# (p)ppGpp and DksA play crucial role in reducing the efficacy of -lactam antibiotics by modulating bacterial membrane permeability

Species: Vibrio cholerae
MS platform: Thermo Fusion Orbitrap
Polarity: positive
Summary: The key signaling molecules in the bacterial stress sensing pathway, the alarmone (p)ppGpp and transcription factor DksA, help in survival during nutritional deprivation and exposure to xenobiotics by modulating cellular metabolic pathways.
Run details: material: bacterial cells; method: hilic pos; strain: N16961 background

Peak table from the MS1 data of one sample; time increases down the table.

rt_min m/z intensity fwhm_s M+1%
19.70 422.3032 2.4e4 18 29
19.70 442.4004 2.2e4 18 26
19.70 191.1040 1.8e4 46 -
19.70 336.3261 8.9e3 9 -
19.70 412.3901 8.2e3 12 -
19.70 124.0870 6.3e3 82 -
19.73 429.2403 4.6e4 12 30
19.73 125.1074 3.5e4 20 -
19.73 409.2716 3.1e4 14 -
19.73 150.1125 2.2e4 199 -
19.73 224.1071 1.1e4 11 -
19.73 399.3471 1.0e4 14 -
19.73 449.3375 1.0e4 11 -
19.73 318.8427 1.0e4 362 -
19.73 311.1642 9.5e3 9 -
19.73 452.6076 7.1e3 28 -
19.73 641.4444 5.7e3 11 -
19.76 427.3784 1.7e4 28 -
19.76 447.3471 1.5e4 18 -
19.76 457.2717 1.2e4 18 -
19.76 122.0965 8.6e3 16 -
19.76 485.3030 8.6e3 9 -
19.76 416.3736 7.0e3 11 -
19.76 199.1917 6.4e3 163 -
19.79 170.1540 9.5e3 23 -
19.79 384.7722 9.3e3 11 -
19.79 536.6037 6.3e3 69 -
19.79 138.9195 5.3e3 21 -
19.82 353.2224 4.8e4 14 27
19.82 531.4079 3.9e4 16 32
19.82 444.4049 1.5e4 18 -
19.82 569.3639 1.5e4 14 -
19.82 195.1227 1.1e4 9 -
19.82 483.2907 9.4e3 28 -
19.82 465.3344 6.9e3 28 -
19.84 462.3613 1.7e4 20 -
19.84 169.0761 1.2e4 12 -
19.84 137.1074 7.0e3 403 -
19.84 234.9172 6.5e3 11 -
19.84 510.6767 5.7e3 16 -
19.84 156.1383 5.4e3 20 -
19.87 174.1601 7.9e3 160 -
19.87 276.8317 7.0e3 64 -
19.90 237.2326 2.2e4 12 -
19.90 690.5070 1.3e4 28 -
19.90 269.8137 8.8e3 82 -
19.90 286.7765 7.8e3 91 -
19.90 352.7619 7.1e3 67 -
19.90 456.6317 6.5e3 14 -
19.93 209.2012 1.6e4 16 -
19.93 223.2169 1.5e4 12 -
19.93 111.0918 1.3e4 64 -
19.93 382.6989 1.2e4 87 -
19.93 611.1849 9.6e3 82 -
19.93 250.8653 8.2e3 37 -
19.93 368.7225 7.8e3 76 -
19.96 721.5069 6.8e4 23 47
19.96 701.4097 2.9e4 23 44
19.96 288.2898 2.8e4 21 20
19.96 537.3950 9.6e3 21 -
19.96 378.6810 9.5e3 89 -
19.99 139.1230 3.6e4 28 -
19.99 167.1543 2.5e4 20 -
19.99 573.4661 2.3e4 20 39
19.99 372.7462 8.5e3 50 -
19.99 560.4713 8.3e3 27 -
19.99 366.7251 5.9e3 80 -
19.99 708.5117 5.7e3 9 -
19.99 558.5855 5.6e3 27 -
20.02 203.2230 6.0e4 117 -
20.02 515.4131 4.1e4 20 41
20.02 202.1802 3.3e4 55 -
20.02 153.1387 2.3e4 25 -
20.02 274.2741 2.0e4 18 -
20.02 410.7205 7.3e3 76 -
20.05 195.1229 8.8e3 21 -
20.08 684.2031 2.4e4 43 -
20.08 458.6289 1.0e4 138 -
20.08 562.6273 7.3e3 80 -
20.08 388.7202 7.0e3 57 -
20.08 476.6004 6.7e3 18 -
20.11 686.2007 1.1e4 27 -
20.11 424.6968 9.8e3 57 -
20.11 600.5200 9.6e3 25 -
20.11 426.6944 8.1e3 76 -
20.11 612.1821 6.2e3 9 -
20.11 203.1835 5.8e3 27 -
20.14 316.7274 2.1e4 112 -
20.14 628.5513 1.2e4 25 -
20.14 246.7897 8.3e3 121 -
20.17 163.1230 1.7e4 25 -
20.17 292.7980 8.3e3 66 -
20.17 360.7093 7.0e3 78 -
20.17 112.0507 6.9e3 46 -
20.17 286.7846 6.1e3 50 -
20.17 327.7724 5.9e3 30 -
20.17 450.7207 5.6e3 21 -
20.17 600.4693 5.3e3 14 -
20.17 362.7066 5.3e3 37 -
20.20 221.1107 2.9e4 12 -
